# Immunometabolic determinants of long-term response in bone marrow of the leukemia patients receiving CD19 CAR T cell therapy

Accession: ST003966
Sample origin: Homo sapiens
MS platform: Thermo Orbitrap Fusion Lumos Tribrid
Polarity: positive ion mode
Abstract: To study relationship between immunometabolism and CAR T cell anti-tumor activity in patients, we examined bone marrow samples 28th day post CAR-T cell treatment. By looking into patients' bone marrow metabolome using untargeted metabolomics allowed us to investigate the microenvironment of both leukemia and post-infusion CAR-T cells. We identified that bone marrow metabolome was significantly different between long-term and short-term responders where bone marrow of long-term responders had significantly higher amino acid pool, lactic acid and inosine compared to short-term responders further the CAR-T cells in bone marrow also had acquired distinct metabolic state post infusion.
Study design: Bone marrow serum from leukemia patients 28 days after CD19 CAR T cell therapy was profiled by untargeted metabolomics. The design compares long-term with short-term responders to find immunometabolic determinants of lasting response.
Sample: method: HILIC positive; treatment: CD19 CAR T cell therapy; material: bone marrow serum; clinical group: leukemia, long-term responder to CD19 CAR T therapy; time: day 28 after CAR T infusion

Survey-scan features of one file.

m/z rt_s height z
225.0607 54 4.4e5 -
550.4149 54 3.9e5 -
149.0449 54 3.7e5 -
261.1600 54 3.6e5 -
416.2644 54 3.2e5 -
577.5188 54 2.4e5 -
283.0480 54 1.8e5 -
452.3944 54 1.8e5 -
272.1502 54 1.7e5 -
367.2376 54 1.7e5 -
83.0603 54 2.0e6 -
416.3647 54 8.7e5 -
484.2538 54 7.1e5 -
463.1307 54 5.0e5 -
395.2063 54 3.3e5 -
413.2169 54 1.6e5 -
357.2146 55 1.1e6 2
566.4107 55 9.3e5 -
567.4165 55 6.1e5 -
310.3107 55 6.0e5 -
476.3601 55 5.3e5 -
163.0754 55 4.3e5 -
378.1698 55 3.9e5 -
441.3210 55 3.6e5 -
104.9923 55 3.2e5 -
156.1018 55 2.5e5 -
575.2554 55 2.3e5 -
381.1709 55 1.7e5 -
445.3677 56 1.4e6 -
383.0430 56 1.0e6 -
165.0909 56 7.4e5 -
366.3366 56 6.0e5 -
583.4139 56 5.7e5 -
427.3570 56 5.1e5 -
584.4205 56 4.0e5 -
396.3471 56 1.8e5 -
303.2321 56 1.6e6 -
551.4247 56 9.4e5 -
285.2214 56 9.2e5 -
552.4301 56 5.6e5 -
156.1131 56 4.9e5 -
319.2844 56 4.4e5 -
426.2761 56 3.5e5 -
228.2324 56 2.7e5 -
191.0703 56 2.5e5 -
322.2953 56 2.5e5 -
149.0233 56 1.8e5 -
282.2792 56 1.7e5 -
113.0597 56 1.6e5 -
440.3583 57 1.8e6 -
244.1909 57 1.7e6 -
209.1536 57 1.6e6 -
498.4002 57 1.2e6 -
229.1436 57 8.9e5 -
211.1330 57 8.0e5 -
173.1325 57 7.0e5 -
151.0965 57 6.9e5 -
191.1431 57 6.6e5 -
198.1852 57 6.3e5 -
197.1172 57 6.2e5 -
208.1696 57 5.9e5 -
344.2245 57 4.7e5 1
585.4285 57 4.7e5 -
179.1068 57 3.9e5 -
305.2689 57 3.9e5 -
658.5099 57 3.6e5 -
211.1692 57 2.7e5 -
181.1587 57 2.6e5 -
383.3305 57 2.3e5 -
403.1362 57 1.9e5 -
153.0911 57 1.7e5 -
135.0805 57 1.6e5 -
382.3161 57 1.5e6 -
600.4685 57 1.3e6 -
398.2410 57 1.1e6 -
435.3834 57 9.8e5 -
284.2949 57 5.8e5 -
87.0440 57 4.6e5 -
251.1853 57 2.5e5 -
351.1615 57 1.9e5 -
249.2579 58 1.2e6 -
333.2063 58 1.1e6 -
417.3728 58 9.9e5 -
256.2636 58 8.3e5 -
409.3159 58 8.3e5 -
396.2950 58 6.5e5 -
491.3735 58 6.1e5 -
354.3367 58 4.5e5 -
453.3948 58 3.0e5 -
109.0648 58 2.3e5 -
408.3684 58 1.6e5 -
255.2108 59 1.9e6 -
247.2421 59 1.6e6 -
790.5882 59 1.6e6 -
379.2823 59 5.0e5 -
411.3836 59 4.5e5 -
380.3372 59 3.3e5 -
383.3156 59 1.6e6 -
484.3662 59 1.1e6 -
437.3991 59 9.4e5 -
